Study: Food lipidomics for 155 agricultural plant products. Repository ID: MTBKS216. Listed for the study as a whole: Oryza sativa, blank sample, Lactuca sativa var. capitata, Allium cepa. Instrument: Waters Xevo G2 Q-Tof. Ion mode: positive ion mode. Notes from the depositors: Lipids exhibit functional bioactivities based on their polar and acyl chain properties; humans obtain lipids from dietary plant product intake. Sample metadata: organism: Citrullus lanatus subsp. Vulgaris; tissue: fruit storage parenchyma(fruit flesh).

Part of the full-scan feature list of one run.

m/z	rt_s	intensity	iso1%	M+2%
587.441	176	1.8e3	-	-
310.310	177	1.7e3	-	-
602.429	177	1.4e3	-	-
632.473	177	2.0e3	-	-
633.489	177	1.6e3	-	-
632.481	177	2.0e3	-	-
603.446	178	1.2e3	-	-
359.316	178	2.6e3	19	-
341.302	179	1.3e3	-	-
188.959	180	1.4e3	-	-
336.264	180	1.5e3	-	-
337.273	180	4.3e3	-	-
147.932	180	1.2e3	-	-
149.932	181	1.3e3	-	-
646.492	183	3.5e3	-	-
585.429	185	1.6e3	-	-
680.474	186	1.4e3	38	-
351.287	186	4.4e3	28	-
350.279	186	2.4e3	-	-
391.282	187	1.4e5	26	4
149.024	187	2.9e4	10	-
279.158	187	1.9e4	16	-
167.034	187	1.7e4	-	-
450.354	187	1.1e4	25	7
209.079	187	6.7e3	-	-
436.340	187	6.4e3	25	-
413.267	187	5.5e3	10	-
803.542	187	3.7e3	50	-
191.069	187	2.7e3	-	-
251.127	187	1.9e3	-	-
478.348	187	1.6e3	-	-
798.580	189	2.7e3	70	-
422.327	189	2.5e3	-	-
261.147	189	2.5e3	-	-
597.408	189	1.6e3	37	-
584.422	189	1.3e3	-	-
567.417	189	1.2e3	41	-
371.314	191	4.0e3	24	-
395.364	191	1.2e3	-	-
587.439	193	4.7e3	-	-
